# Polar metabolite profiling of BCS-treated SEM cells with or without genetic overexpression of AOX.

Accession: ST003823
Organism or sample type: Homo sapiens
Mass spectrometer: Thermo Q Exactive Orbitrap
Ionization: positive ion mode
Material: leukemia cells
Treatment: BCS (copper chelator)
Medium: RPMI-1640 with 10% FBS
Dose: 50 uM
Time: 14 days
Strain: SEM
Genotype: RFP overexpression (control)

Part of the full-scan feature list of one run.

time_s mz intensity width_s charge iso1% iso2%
849 172.169 4.8e4 267 - - -
849 175.131 4.8e4 22 - - -
849 448.348 4.6e4 264 - - -
849 122.084 4.5e4 20 - - -
849 175.015 3.7e4 90 - - -
850 167.103 1.2e5 18 - - -
850 138.105 1.0e5 20 - - -
850 827.916 5.4e4 112 - - -
850 212.212 5.2e4 329 - - -
850 213.184 3.8e4 305 - - -
852 714.553 1.2e5 12 - - -
853 184.180 1.0e5 477 - - -
855 709.784 1.3e5 11 - - -
855 993.499 4.7e4 58 - - -
856 82.013 4.1e4 314 - - -
858 109.101 4.0e4 421 - - -
860 197.153 3.7e4 380 - - -
860 428.034 3.7e4 17 - - -
869 993.901 3.7e4 20 - - -
870 828.585 4.6e4 17 - - -
872 189.134 7.5e4 20 - - -
874 139.123 4.1e5 645 - - -
877 828.251 8.2e4 11 - - -
878 464.371 4.3e4 247 - - -
878 140.126 4.0e4 326 - - -
880 521.062 4.2e4 17 - - -
889 714.636 4.4e4 14 - - -
889 129.066 4.1e4 185 - - -
903 172.133 1.5e5 477 - - -
906 828.418 4.6e4 67 - - -
906 431.382 4.2e4 138 - - -
908 168.138 3.9e4 221 - - -
909 257.932 1.2e5 17 - - -
911 262.887 5.2e4 17 - - -
911 296.044 5.2e4 110 - - -
917 456.936 6.6e4 17 - - -
917 182.165 5.0e4 301 - - -
922 141.051 4.1e4 305 - - -
947 233.174 6.5e4 501 - - -
961 180.044 5.5e4 309 - - -
975 97.991 9.5e4 306 - - -
976 311.944 5.0e4 143 - - -
981 176.103 2.1e5 30 - - -
986 146.092 8.2e4 36 - - -
987 367.091 4.5e4 86 - - -
989 233.967 5.1e4 126 - - -
992 139.018 1.1e5 314 - - -
992 274.993 5.0e4 150 - - -
993 223.096 3.9e4 355 - - -
995 709.784 4.3e4 31 - - -
998 158.165 1.6e5 126 - - -
1000 351.935 9.2e4 126 - - -
1009 173.117 3.8e4 383 - - -
1011 164.103 4.8e5 47 1 6 -
1011 198.000 5.9e4 131 - - -
1014 375.935 6.7e4 148 - - -
1015 452.879 5.4e4 119 - - -
1025 378.898 4.0e4 128 - - -
1026 177.054 6.2e4 375 - - -
1026 143.106 4.7e4 459 - - -
1029 197.016 8.5e4 129 - - -
1031 274.943 3.8e4 109 - - -
1043 119.039 4.0e4 89 - - -
1046 133.101 3.9e4 444 - - -
1048 143.039 1.5e5 137 - - -
1048 297.958 6.1e4 89 - - -
1048 440.941 3.8e4 17 - - -
1050 374.901 1.5e5 84 - - -
1050 296.924 1.0e5 41 - - -
1050 161.050 7.3e4 80 - - -
1050 273.959 4.6e4 76 - - -
1050 438.839 4.3e4 47 - - -
1051 164.930 4.5e4 58 - - -
1053 362.896 5.8e4 9 - - -
1054 186.944 1.0e5 48 - - -
1054 226.936 8.8e4 9 - - -
1054 218.948 5.4e4 28 - - -
1056 308.884 6.2e4 6 - - -
1056 414.847 4.1e4 6 - - -
1056 356.854 3.8e4 12 - - -
1060 187.096 5.0e4 454 - - -
1062 247.226 4.4e4 236 - - -
1063 287.221 6.0e4 247 - - -
1065 151.111 8.2e4 505 - - -
1066 202.921 1.4e5 12 - - -
1066 280.161 9.8e4 87 - - -
1068 84.963 2.2e5 9 - - -
1068 252.049 9.4e4 9 - - -
1068 125.107 8.9e4 10 - - -
1068 71.085 5.1e4 314 - - -
1069 83.060 1.2e5 9 - - -
1069 697.814 9.6e4 12 - - -
1071 128.914 5.3e5 6 - - -
1071 128.944 4.1e5 25 - - -
1071 624.324 1.9e5 13 - - -
1071 261.130 1.8e5 21 - - -
1071 425.285 1.5e5 35 - - -
1071 147.168 1.2e5 21 - - -
1071 708.805 1.2e5 26 - - -
1071 856.256 1.1e5 6 - - -
1072 292.875 4.6e5 21 - - -
1072 688.795 2.0e5 15 - - -
1072 315.904 1.7e5 25 - - -
1072 169.979 1.6e5 28 - - -
1072 834.280 1.6e5 26 - - -
1072 381.901 1.3e5 26 - - -
1072 572.819 1.2e5 10 - - -
1072 143.154 1.2e5 27 - - -
1072 70.315 1.1e5 7 - - -
1072 80.084 9.2e4 13 - - -
1072 209.972 8.8e4 9 - - -
1074 677.805 4.8e5 18 1 32 -
1074 358.916 4.5e5 29 - - -
1074 571.847 3.9e5 22 - - -
1074 487.866 3.4e5 23 - - -
1074 758.810 2.7e5 23 - - -
1074 248.930 2.4e5 21 - - -
1074 466.884 2.3e5 16 - - -
1074 542.320 2.3e5 21 - - -
1074 700.789 2.2e5 16 - - -
1074 302.904 2.2e5 23 - - -
1074 795.730 2.0e5 13 - - -
1074 918.262 1.9e5 19 - - -
1074 273.166 1.8e5 26 - - -
1074 792.786 1.7e5 9 - - -
1074 185.114 1.6e5 26 - - -
1074 438.830 1.3e5 22 - - -
1074 859.701 1.3e5 19 - - -
1074 274.790 1.1e5 13 - - -
1074 95.217 7.8e4 13 - - -
1074 79.646 7.6e4 9 - - -
1075 855.757 5.2e5 22 - - -
1075 824.760 5.1e5 13 - - -
1075 128.914 5.0e5 15 - - -
1075 274.922 4.1e5 28 - - -
1075 972.711 3.9e5 16 - - -
1075 593.803 3.8e5 21 - - -
1075 919.732 3.7e5 18 - - -
1075 398.882 3.6e5 22 - - -
1075 84.963 3.5e5 9 - - -
1075 477.844 3.2e5 22 - - -
1075 413.264 3.1e5 28 - - -
1075 677.304 3.0e5 19 - - -
1075 128.962 3.0e5 21 - - -
1075 173.078 2.7e5 13 - - -
1075 686.322 2.6e5 19 - - -
1075 250.948 2.5e5 22 - - -
1075 532.832 2.4e5 23 - - -
1075 340.862 2.3e5 23 - - -
1075 340.897 2.3e5 26 - - -
1075 199.169 2.2e5 13 - - -
1075 171.099 2.0e5 22 - - -
1075 921.704 2.0e5 19 - - -
1075 983.703 2.0e5 13 - - -
1075 75.200 1.9e5 15 - - -
1075 298.921 1.9e5 21 - - -
1075 615.306 1.9e5 23 - - -
1075 971.240 1.8e5 13 - - -
1075 441.295 1.7e5 31 - - -
1075 266.943 1.6e5 18 - - -
1075 464.854 1.4e5 25 - - -
1075 803.278 1.4e5 22 2 106 -
1075 75.199 1.3e5 13 - - -
1075 634.842 1.2e5 23 - - -
1075 82.089 9.3e4 18 - - -
1075 89.416 9.2e4 12 - - -
1077 519.837 5.7e5 22 - - -
1077 157.083 4.8e5 29 - - -
1077 970.738 4.4e5 19 - - -
1077 908.740 4.4e5 15 - - -
1077 835.751 3.9e5 19 - - -
1077 877.739 3.6e5 23 - - -
1077 170.950 3.3e5 28 - - -
1077 778.821 3.3e5 18 - - -
1077 866.716 3.0e5 19 - - -
1077 572.848 2.6e5 22 - - -
1077 73.196 2.5e5 15 - - -
1077 70.753 2.4e5 16 - - -
1077 466.853 2.3e5 25 - - -
1077 994.695 2.2e5 23 - - -
1077 356.911 2.2e5 22 - - -
1077 332.867 2.2e5 23 - - -
1077 845.265 2.1e5 18 - - -
1077 712.251 2.1e5 23 - - -
1077 647.778 2.1e5 15 - - -
1077 509.346 2.0e5 15 - - -
1077 413.857 2.0e5 21 - - -
1077 926.778 1.8e5 18 - - -
1077 688.295 1.8e5 23 - - -
1077 887.258 1.8e5 19 - - -
1077 846.736 1.8e5 23 - - -
1077 626.284 1.7e5 16 2 117 -
1077 408.867 1.7e5 19 - - -
1077 77.642 1.5e5 9 - - -
1077 582.336 1.5e5 25 - - -
1077 342.894 1.5e5 23 - - -
1077 294.872 1.5e5 23 - - -
1077 562.326 1.3e5 18 - - -
1077 77.639 1.0e5 23 - - -
1077 72.757 8.3e4 23 - - -
1077 91.420 7.5e4 21 - - -
1078 959.748 5.5e5 18 - - -
1078 895.777 5.3e5 21 - - -
1078 939.743 5.0e5 16 - - -
1078 601.844 4.9e5 19 - - -
1078 976.658 4.7e5 19 - - -
1078 888.733 4.2e5 16 1 47 -
1078 937.771 4.0e5 12 - - -
1078 689.766 3.4e5 21 - - -
1078 784.728 3.2e5 15 - - -
1078 979.758 3.1e5 15 - - -
1078 422.883 3.0e5 26 - - -
1078 899.722 2.9e5 9 - - -
1078 837.714 2.7e5 10 - - -
1078 815.741 2.7e5 18 - - -
1078 332.914 2.5e5 10 - - -
1078 842.790 2.5e5 25 - - -
1078 772.276 2.4e5 21 - - -
1078 865.275 2.2e5 13 - - -
1078 593.328 2.1e5 12 - - -
1078 644.335 2.1e5 9 - - -
1078 761.284 2.1e5 23 - - -
1078 72.757 2.0e5 23 - - -
1078 784.771 2.0e5 12 - - -
1078 635.315 2.0e5 16 - - -
1078 992.721 2.0e5 19 - - -
1078 943.679 1.9e5 21 - - -
1078 655.326 1.8e5 21 - - -
1078 559.852 1.8e5 22 - - -
1078 876.267 1.7e5 21 - - -
1078 215.125 1.7e5 15 - - -
1078 753.737 1.6e5 19 - - -
1078 770.803 1.5e5 13 - - -
1078 316.905 1.4e5 13 - - -
1078 80.085 1.4e5 12 - - -
1078 814.269 1.4e5 7 - - -
1078 393.861 1.4e5 18 - - -
1078 675.331 1.2e5 9 - - -
1078 710.279 1.2e5 19 - - -
1078 77.641 1.2e5 19 - - -
1078 309.202 1.1e5 10 - - -
1078 504.803 1.1e5 22 - - -
1078 86.973 1.1e5 19 - - -
1078 85.219 9.5e4 21 - - -
1080 981.731 4.8e5 21 - - -
1080 84.963 3.0e5 13 - - -
1080 213.145 3.0e5 19 - - -
1080 961.720 2.9e5 15 - - -
1080 708.305 2.7e5 19 - - -
1080 773.747 2.5e5 15 - - -
1080 750.294 2.4e5 22 2 55 -
1080 739.307 2.4e5 26 2 106 -
1080 488.867 2.3e5 21 - - -
1080 697.314 2.2e5 13 - - -
1080 719.297 2.0e5 18 2 54 -
1080 212.032 1.9e5 26 - - -
1080 84.970 1.5e5 9 - - -
1080 679.264 1.4e5 15 - - -
1080 613.333 1.4e5 18 - - -
1080 553.311 1.3e5 15 - - -
1080 123.055 1.3e5 15 - - -
1080 844.716 1.2e5 22 - - -
1080 84.531 8.4e4 21 - - -
1081 751.764 5.4e5 18 - - -
1081 897.750 5.3e5 19 1 30 -
1081 526.829 5.1e5 19 - - -
1081 572.801 4.5e5 23 - - -
1081 674.829 4.4e5 21 - - -
1081 128.961 3.9e5 29 - - -
1081 762.756 3.9e5 19 - - -
1081 793.757 3.8e5 18 - - -
1081 316.919 3.5e5 23 - - -
1081 340.901 3.3e5 26 - - -
1081 234.076 2.8e5 34 - - -
1081 239.088 2.5e5 26 - - -
1081 792.287 2.5e5 15 - - -
1081 606.292 2.3e5 25 - - -
1081 823.289 2.2e5 15 2 139 -
1081 817.713 1.9e5 28 - - -
1081 301.139 1.6e5 21 - - -
1081 528.886 1.4e5 22 - - -
1081 718.826 1.4e5 16 - - -
1081 845.766 1.3e5 19 - - -
1081 102.974 1.3e5 28 - - -
1081 104.008 1.3e5 18 - - -
1081 89.416 1.2e5 12 - - -
1081 142.966 1.2e5 28 - - -
1081 100.112 1.1e5 123 - - -
1083 435.853 3.2e5 23 - - -
1083 781.295 2.5e5 22 - - -
1083 633.844 2.5e5 21 - - -
1083 666.317 2.3e5 18 - - -
1083 991.752 2.0e5 23 - - -
1083 857.728 1.8e5 21 - - -
1083 888.700 1.7e5 13 - - -
1083 728.317 1.6e5 12 - - -
1083 462.875 1.6e5 26 - - -
1083 896.278 1.6e5 21 - - -
1083 442.898 1.6e5 25 - - -
1083 438.877 1.6e5 22 - - -
1083 199.180 1.6e5 757 - - -
1083 286.927 1.5e5 37 - - -
1083 730.288 1.3e5 15 - - -
1083 128.974 1.2e5 18 - - -
1083 128.932 1.2e5 13 - - -
1083 91.859 9.0e4 10 - - -
1083 856.257 8.5e4 10 - - -
1083 371.313 7.4e4 119 - - -
1084 169.949 4.3e5 29 - - -
1084 531.831 4.2e5 22 - - -
1084 941.710 3.2e5 21 - - -
1084 528.853 2.7e5 22 - - -
1084 398.838 2.7e5 25 - - -
1084 761.786 2.6e5 21 - - -
1084 783.770 2.5e5 22 - - -
1084 234.933 2.4e5 28 - - -
1084 497.854 2.3e5 26 - - -
1084 822.735 2.1e5 22 - - -
1084 317.914 1.8e5 22 - - -
1084 331.207 1.6e5 28 - - -
1084 549.868 1.6e5 26 - - -
1084 202.921 1.3e5 21 - - -
1084 117.091 1.0e5 122 - - -
1085 709.777 5.1e5 18 - - -
1085 853.783 4.8e5 22 - - -
1085 660.774 2.0e5 22 - - -
1085 929.253 1.9e5 19 - - -
1085 75.200 1.6e5 7 - - -
1085 766.733 1.4e5 12 - - -
1085 159.185 1.3e5 10 - - -
1085 115.123 1.1e5 118 - - -
1087 234.927 4.4e5 29 - - -
1087 128.937 1.9e5 26 - - -
1087 812.297 1.5e5 10 - - -
1087 186.943 1.1e5 27 - - -
1087 960.248 1.1e5 9 - - -
1087 213.109 9.4e4 15 - - -
1087 79.021 9.3e4 18 - - -
1088 128.970 1.7e5 22 - - -
1088 128.967 1.7e5 16 - - -
1088 951.731 1.4e5 9 - - -
1088 194.117 1.2e5 119 - - -
1088 82.089 7.4e4 6 - - -
1088 174.204 7.1e4 44 - - -
1090 98.984 1.1e5 74 - - -
1090 124.087 7.8e4 32 - - -
1090 234.823 7.1e4 7 - - -
1090 327.076 7.0e4 112 - - -
1091 128.993 3.2e5 18 - - -
1091 128.915 3.1e5 12 - - -
1091 168.938 1.2e5 10 - - -
1091 120.055 1.2e5 119 - - -
1091 484.893 1.1e5 22 - - -
1091 155.070 9.8e4 15 - - -
1091 75.100 8.4e4 115 - - -
1091 132.102 8.0e4 110 - - -
1093 116.107 7.8e4 18 - - -
1093 434.332 7.0e4 109 - - -
1093 274.790 5.6e4 7 - - -
1093 312.906 5.1e4 10 - - -
1093 136.105 4.7e4 109 - - -
1094 115.094 1.0e5 6 - - -
1094 378.877 9.7e4 16 - - -
1094 178.122 8.1e4 107 - - -
1094 758.212 7.6e4 45 - - -
1094 328.010 7.1e4 110 - - -
1094 162.929 6.2e4 13 - - -
1094 128.070 5.3e4 14 - - -
1094 187.180 5.0e4 109 - - -
1094 352.898 4.7e4 9 - - -
1096 149.059 1.8e5 616 - - -
1096 119.089 9.4e4 116 - - -
1096 280.161 8.0e4 113 - - -
1096 177.054 7.4e4 110 - - -
1096 123.080 6.5e4 11 - - -
1096 280.136 6.0e4 12 - - -
1096 181.122 5.9e4 106 - - -
1096 162.953 5.5e4 12 - - -
1096 96.044 5.2e4 106 - - -
1096 172.169 4.7e4 56 - - -
1097 150.026 1.4e5 123 - - -
1097 226.936 8.7e4 15 - - -
1097 83.060 8.1e4 115 - - -
1097 203.222 6.6e4 29 - - -
1097 252.996 6.5e4 107 - - -
1097 330.007 6.1e4 109 - - -
1097 228.231 5.7e4 110 - - -
1097 206.943 4.4e4 9 - - -
1099 129.138 4.1e5 118 - - -
1099 180.963 2.1e5 22 - - -
1099 146.980 1.7e5 92 - - -
1099 149.117 1.4e5 113 - - -
1099 536.164 1.3e5 52 1 49 -
1099 608.800 1.1e5 11 - - -
1099 144.138 8.1e4 113 - - -
1099 158.165 7.5e4 112 - - -
1099 714.760 7.4e4 8 - - -
1099 235.153 6.4e4 104 - - -
1099 314.145 5.7e4 109 - - -
1099 279.092 4.4e4 104 - - -
